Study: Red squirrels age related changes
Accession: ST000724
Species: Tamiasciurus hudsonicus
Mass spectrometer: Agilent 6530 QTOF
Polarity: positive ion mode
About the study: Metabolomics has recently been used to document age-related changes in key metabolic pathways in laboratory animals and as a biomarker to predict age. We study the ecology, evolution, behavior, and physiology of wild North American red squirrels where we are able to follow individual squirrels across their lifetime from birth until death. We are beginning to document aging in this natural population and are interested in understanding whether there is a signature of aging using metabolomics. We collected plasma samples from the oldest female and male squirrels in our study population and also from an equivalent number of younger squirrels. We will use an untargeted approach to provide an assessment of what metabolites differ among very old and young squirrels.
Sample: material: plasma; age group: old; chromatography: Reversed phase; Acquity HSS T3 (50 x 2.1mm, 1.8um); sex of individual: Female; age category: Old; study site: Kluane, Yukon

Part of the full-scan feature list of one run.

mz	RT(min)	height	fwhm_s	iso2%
111.010	0.51	2.3e4	3	-
112.007	0.51	1.9e4	3	-
84.960	0.51	1.0e4	4	-
140.962	0.51	6.0e3	3	-
141.001	0.51	3.8e3	2	-
133.097	0.52	2.5e4	2	-
130.086	0.52	1.5e4	2	-
116.071	0.52	9.9e3	2	-
115.086	0.52	5.8e3	2	-
203.223	0.52	4.5e3	3	-
64.016	0.53	3.9e3	2	-
327.052	0.54	1.0e4	4	-
169.095	0.54	9.3e3	3	-
177.061	0.54	6.3e3	4	-
155.079	0.54	5.9e3	3	-
313.036	0.54	5.6e3	3	-
408.920	0.54	4.3e3	2	-
531.013	0.55	5.3e3	3	-
294.939	0.56	2.5e4	3	-
974.813	0.56	2.3e4	2	-
446.888	0.56	2.1e4	3	-
378.901	0.56	1.8e4	3	-
514.876	0.56	1.1e4	3	-
718.842	0.56	1.1e4	2	-
854.819	0.56	1.1e4	2	-
174.938	0.56	1.0e4	3	-
106.951	0.56	9.8e3	3	-
582.863	0.56	9.8e3	3	-
804.845	0.56	9.3e3	2	-
940.823	0.56	7.8e3	2	-
310.914	0.56	7.5e3	3	-
744.847	0.56	7.4e3	2	-
846.823	0.56	6.0e3	2	-
668.870	0.56	5.8e3	2	-
244.926	0.56	5.2e3	3	-
258.899	0.56	5.2e3	2	-
420.884	0.57	2.1e4	3	-
352.898	0.57	2.0e4	2	-
410.856	0.57	1.3e4	2	-
488.872	0.57	1.2e4	2	-
191.077	0.57	1.2e4	4	-
234.895	0.57	8.8e3	3	-
478.842	0.57	8.3e3	2	-
400.828	0.58	7.3e3	3	-
402.825	0.58	7.0e3	3	-
200.043	0.58	4.6e3	2	-
460.784	0.58	4.5e3	3	-
276.879	0.58	3.8e3	2	-
392.797	0.59	6.0e3	3	-
390.800	0.59	5.5e3	2	-
518.741	0.59	4.0e3	3	-
208.892	0.60	1.5e4	3	-
348.080	0.60	9.7e3	2	-
264.853	0.60	7.3e3	3	-
189.161	0.60	5.3e3	2	-
382.767	0.60	4.6e3	2	-
332.839	0.60	3.9e3	3	-
334.837	0.60	3.9e3	3	-
206.895	0.61	2.6e4	3	-
98.920	0.61	5.4e3	3	-
324.810	0.61	5.0e3	3	-
134.018	0.62	1.0e4	2	-
220.043	0.63	9.9e3	3	-
380.904	0.63	4.6e3	3	-
241.082	0.64	5.9e3	4	-
59.057	0.64	3.9e3	2	-
223.071	0.65	1.5e4	2	-
114.046	0.65	1.1e4	2	-
145.028	0.65	5.5e3	2	-
181.012	0.66	1.3e4	2	-
320.208	0.66	7.1e3	2	-
178.984	0.67	7.7e3	2	-
540.966	0.67	4.5e3	2	-
765.176	0.68	5.8e3	2	-
689.204	0.68	5.4e3	3	-
823.136	0.68	3.8e3	2	-
261.009	0.70	9.3e3	5	-
132.986	0.72	1.5e4	3	-
254.108	0.72	1.4e4	4	-
257.146	0.72	1.3e4	3	-
191.033	0.72	7.3e3	4	-
212.973	0.72	5.2e3	3	-
371.046	0.72	3.8e3	3	-
193.153	0.72	1.8e4	4	-
76.075	0.72	9.2e3	4	-
156.042	0.72	5.0e3	6	-
73.028	0.72	4.6e3	3	-
235.165	0.72	4.0e3	5	-
249.155	0.73	2.1e4	4	-
119.015	0.73	1.6e4	4	-
80.948	0.73	1.2e4	4	-
95.010	0.73	9.3e3	4	-
65.005	0.73	5.1e3	4	-
147.077	0.74	2.4e4	14	-
290.135	0.75	5.8e3	6	-
156.072	0.75	4.9e3	3	-
236.998	0.76	1.0e4	4	-
186.112	0.76	8.4e3	6	-
157.047	0.78	1.1e4	5	-
171.028	0.79	4.2e3	4	-
236.152	0.80	6.4e3	4	-
178.998	0.81	6.9e3	3	-
157.013	0.82	6.5e3	4	-
160.134	0.83	1.4e4	4	-
135.007	0.84	2.2e4	9	-
172.044	0.84	9.4e3	16	-
181.012	0.84	5.5e3	14	-
219.031	0.84	4.5e3	5	-
142.942	0.84	3.8e3	14	-
286.121	0.86	7.2e3	4	-
217.072	0.86	5.7e3	7	-
171.066	0.86	4.2e3	9	-
174.088	0.87	8.5e3	13	-
91.042	0.87	6.1e3	12	-
143.118	0.87	3.9e3	7	-
254.125	0.88	1.8e4	6	-
115.053	0.88	3.8e3	8	-
55.057	0.89	1.3e4	6	-
155.044	0.89	6.7e3	7	-
219.098	0.89	3.9e3	6	-
259.095	0.91	1.7e4	3	-
189.126	0.92	7.9e3	4	-
267.063	0.93	7.5e3	6	-
245.080	0.94	5.2e3	6	-
155.081	0.94	4.1e3	5	-
235.205	0.95	7.3e3	4	-
229.093	0.95	3.9e3	2	-
84.083	0.96	1.9e4	7	-
263.199	0.96	7.0e3	13	-
226.072	0.96	4.0e3	4	-
204.066	0.97	1.5e4	9	-
123.048	0.97	4.5e3	6	-
113.035	0.97	5.5e3	13	-
262.132	0.98	1.6e4	4	-
233.986	0.98	6.9e3	14	-
134.038	0.98	6.2e3	7	-
102.058	0.98	4.9e3	17	-
305.210	0.99	1.3e4	5	-
286.101	0.99	1.1e4	6	-
205.036	0.99	1.0e4	13	-
56.052	0.99	5.5e3	7	-
110.016	1.00	4.3e3	9	-
120.070	1.00	3.9e3	18	-
231.102	1.01	8.6e3	5	-
233.013	1.01	7.4e3	4	-
73.031	1.01	4.8e3	5	-
119.021	1.02	1.2e4	6	-
95.013	1.02	7.0e3	7	-
65.008	1.02	4.4e3	6	-
128.110	1.02	1.6e4	9	-
157.050	1.02	8.2e3	6	-
168.101	1.02	6.1e3	7	-
124.042	1.03	1.3e4	6	-
215.019	1.05	1.3e4	5	-
154.048	1.05	4.5e3	12	-
130.123	1.07	7.9e3	7	-
273.088	1.10	2.0e4	8	-
125.026	1.10	7.0e3	5	-
175.005	1.11	2.3e4	23	-
132.080	1.12	5.8e3	9	-
143.037	1.13	6.0e3	12	-
172.047	1.16	9.3e3	7	-
203.060	1.17	9.3e3	10	-
141.027	1.17	4.2e3	4	-
101.030	1.18	8.6e3	5	-
166.071	1.18	6.4e3	4	-
140.067	1.19	9.9e3	9	-
427.115	1.19	5.5e3	10	-
225.094	1.20	7.7e3	7	-
132.083	1.22	6.0e3	6	-
148.103	1.22	5.1e3	6	-
84.050	1.22	1.9e4	6	-
259.099	1.22	9.2e3	4	-
405.125	1.23	7.5e3	7	-
141.963	1.23	7.0e3	20	-
290.140	1.24	2.1e4	6	-
383.143	1.25	6.3e3	6	-
148.097	1.26	4.8e3	4	-
291.134	1.26	4.5e3	4	-
118.087	1.27	1.5e4	11	-
116.071	1.27	4.7e3	9	-
88.043	1.28	8.8e3	13	-
132.076	1.29	7.5e3	6	-
204.127	1.30	6.4e3	7	-
125.022	1.30	5.7e3	5	-
167.078	1.30	4.7e3	5	-
186.113	1.31	2.6e4	6	-
175.114	1.31	4.1e3	5	-
230.097	1.32	4.5e3	24	-
147.073	1.33	8.2e3	6	-
119.049	1.33	5.0e3	8	-
147.114	1.33	4.3e3	14	-
212.053	1.33	3.8e3	5	-
204.063	1.34	2.0e4	8	-
307.047	1.34	1.3e4	8	-
123.045	1.34	1.2e4	6	-
147.044	1.34	7.7e3	3	-
450.162	1.35	4.8e3	6	-
213.980	1.35	4.1e3	4	-
229.156	1.36	2.0e4	24	-
101.024	1.36	7.3e3	7	-
233.112	1.36	4.6e3	6	-
141.959	1.37	9.1e3	10	-
200.127	1.37	6.3e3	18	-
233.011	1.37	4.3e3	5	-
299.087	1.37	3.8e3	10	-
113.034	1.38	1.9e4	5	-
221.092	1.38	1.2e4	11	-
267.059	1.38	9.1e3	6	-
125.987	1.38	4.9e3	10	-
245.077	1.39	9.6e3	6	-
307.071	1.40	1.1e4	3	-
223.086	1.40	5.5e3	10	-
314.059	1.42	5.0e3	12	-
160.131	1.42	4.8e3	6	-
127.037	1.44	9.7e3	10	-
247.053	1.45	4.8e3	7	-
241.154	1.45	4.7e3	22	-
144.101	1.47	6.3e3	8	-
69.070	1.49	8.1e3	11	-
147.077	1.50	6.7e3	8	-
308.069	1.50	4.1e3	5	-
432.237	1.54	4.8e3	9	-
176.069	1.55	5.2e3	6	-
174.124	1.55	4.0e3	6	-
247.056	1.57	4.1e3	4	-
439.179	1.59	5.6e3	6	-
499.164	1.60	5.7e3	6	-
244.076	1.60	4.3e3	30	-
307.045	1.62	1.6e4	12	13
489.142	1.62	7.6e3	8	22
511.125	1.62	5.3e3	8	-
245.077	1.62	4.1e3	9	-
575.129	1.62	5.4e3	19	-
278.126	1.63	4.4e3	6	-
543.191	1.68	5.9e3	15	-
232.070	1.72	4.6e3	3	-
130.070	1.72	5.9e3	7	-
175.049	1.73	1.4e4	13	-
222.089	1.75	3.9e3	4	-
237.087	1.76	5.2e3	8	-
296.197	1.76	4.8e3	6	-
172.977	1.77	4.5e3	12	-
213.123	1.78	4.3e3	7	-
499.165	1.81	5.4e3	6	8
221.092	1.82	2.1e4	10	-
203.081	1.82	1.2e4	10	-
268.105	1.82	4.8e3	9	-
223.086	1.83	8.2e3	10	-
205.076	1.83	4.8e3	10	-
443.129	1.83	4.7e3	12	-
166.048	1.83	3.9e3	10	-
154.062	1.84	8.4e3	9	-
275.110	1.84	5.6e3	15	-
136.041	1.84	4.8e3	13	-
294.155	1.87	7.9e3	13	-
152.057	1.87	2.2e4	6	-
552.179	1.87	4.2e3	4	-
292.076	1.88	7.3e3	7	-
58.066	1.93	4.6e3	9	-
203.058	2.00	4.0e3	17	-
262.165	2.02	1.3e4	6	-
255.098	2.02	4.2e3	7	-
232.129	2.03	4.5e3	13	-
174.112	2.07	5.9e3	9	-
182.985	2.08	4.7e3	47	-
166.049	2.09	4.8e3	13	-
144.066	2.10	1.2e4	14	-
293.244	2.12	8.9e3	6	-
139.038	2.13	7.7e3	9	-
99.045	2.13	3.8e3	9	-
169.047	2.14	1.7e4	6	-
231.074	2.22	4.3e3	9	-
136.076	2.23	6.3e3	9	-
94.065	2.23	6.2e3	8	-
158.154	2.25	9.0e3	9	-
289.090	2.25	5.0e3	14	-
101.060	2.29	6.7e3	9	-
141.052	2.30	3.9e3	9	-
322.123	2.31	2.1e4	6	7
153.063	2.32	4.3e3	4	-
151.096	2.33	5.4e3	10	-
367.150	2.33	4.8e3	7	-
247.129	2.37	6.3e3	8	-
490.255	2.37	4.7e3	5	8
158.003	2.41	4.0e3	44	-
172.977	2.42	7.4e3	37	-
84.960	2.42	5.3e3	39	-
382.129	2.42	4.4e3	11	-
416.255	2.43	1.5e4	7	7
125.986	2.44	1.5e4	42	-
272.136	2.44	4.7e3	12	-
141.959	2.46	1.8e4	48	-
121.019	2.50	1.3e4	3	-
403.074	2.51	5.6e3	8	-
247.093	2.54	7.4e3	5	-
309.146	2.57	8.5e3	6	-
320.171	2.57	5.1e3	6	-
534.168	2.57	4.0e3	6	-
131.016	2.58	2.5e4	8	-
103.023	2.58	9.4e3	8	-
331.131	2.58	6.3e3	5	-
146.083	2.58	1.6e4	9	-
298.080	2.59	5.5e3	4	-
239.048	2.60	9.7e3	8	-
237.052	2.61	1.1e4	8	-
158.152	2.71	4.4e3	4	-
122.056	2.71	3.9e3	6	-
223.086	2.72	3.9e3	7	-
202.143	2.74	1.1e4	6	-
364.133	2.75	6.4e3	6	-
118.086	2.75	5.6e3	57	-
247.024	2.76	1.5e4	5	-
230.096	2.77	7.7e3	10	-
309.181	2.78	2.1e4	5	-
137.047	2.84	3.9e3	12	-
366.125	2.85	1.7e4	7	-
260.094	2.85	9.6e3	9	-
127.050	2.85	6.4e3	7	-
238.111	2.85	6.3e3	10	-
233.157	2.87	7.3e3	8	-
182.985	2.87	4.8e3	59	-
191.082	2.88	4.1e3	6	-
311.125	2.89	6.4e3	5	-
242.071	2.89	4.1e3	7	-
207.033	2.89	4.0e3	7	-
225.044	2.90	7.4e3	5	-
135.012	2.90	3.8e3	6	-
158.003	2.94	4.4e3	25	-
207.087	2.98	1.0e4	10	-
221.092	2.98	6.5e3	14	-
203.081	2.99	7.3e3	11	-
204.080	3.00	4.0e3	11	-
185.078	3.02	1.1e4	8	-
127.075	3.02	4.8e3	8	-
204.121	3.03	4.4e3	9	-
158.081	3.04	1.3e4	9	-
180.063	3.05	2.4e4	6	-
307.667	3.08	6.1e3	4	-
141.053	3.08	5.7e3	12	-
202.143	3.08	2.0e4	7	-
146.117	3.08	1.4e4	7	-
100.112	3.08	4.7e3	6	-
155.033	3.09	5.6e3	7	-
382.180	3.15	1.9e4	6	9
171.063	3.18	4.5e3	8	-
158.019	3.19	6.1e3	5	-
294.108	3.22	6.5e3	12	50
200.072	3.23	1.3e4	6	-
178.090	3.23	6.5e3	7	-
166.083	3.32	2.6e4	8	-
144.101	3.32	1.6e4	7	-
141.958	3.38	1.9e4	58	-
461.211	3.38	1.6e4	4	-
474.261	3.38	4.8e3	5	-
129.536	3.39	4.8e3	9	-
216.067	3.41	7.8e3	6	-
172.976	3.43	8.2e3	58	-
261.102	3.50	4.8e3	6	-
157.083	3.53	2.1e4	6	-
384.116	3.53	4.5e3	9	-
146.117	3.56	9.9e3	6	-
416.254	3.58	7.0e3	5	-
311.159	3.60	5.1e3	6	-
111.044	3.62	2.4e4	8	-
101.059	3.62	1.3e4	9	-
113.523	3.62	5.6e3	6	-
242.011	3.62	4.0e3	8	-
237.121	3.63	6.1e3	7	-
255.133	3.63	5.7e3	8	-
185.012	3.63	5.1e3	8	-
217.104	3.66	2.0e4	8	-
147.063	3.67	1.2e4	9	-
144.079	3.67	6.8e3	7	-
195.121	3.67	5.7e3	8	-
399.212	3.67	4.7e3	4	-
132.084	3.68	9.8e3	5	-
143.070	3.68	6.5e3	8	-
431.170	3.68	4.1e3	7	90
131.064	3.68	3.8e3	8	-
159.091	3.69	1.7e4	7	-
146.060	3.69	1.4e4	7	-
413.177	3.69	1.3e4	6	6
130.063	3.69	8.3e3	8	-
161.085	3.69	7.5e3	7	-
197.127	3.69	5.6e3	6	-
243.054	3.69	5.0e3	8	-
133.079	3.69	4.5e3	8	-
230.084	3.69	3.8e3	5	-
118.075	3.70	4.0e3	2	-
382.175	3.73	6.0e3	6	-
384.117	3.75	9.1e3	4	-
312.131	3.76	4.9e3	9	-
132.101	3.80	4.4e3	96	-
304.176	3.83	2.2e4	8	-
139.073	3.85	2.2e4	5	-
197.127	3.88	6.7e3	6	-
59.050	3.90	5.6e3	6	-
188.126	3.93	6.2e3	5	-
205.048	3.93	4.2e3	6	-
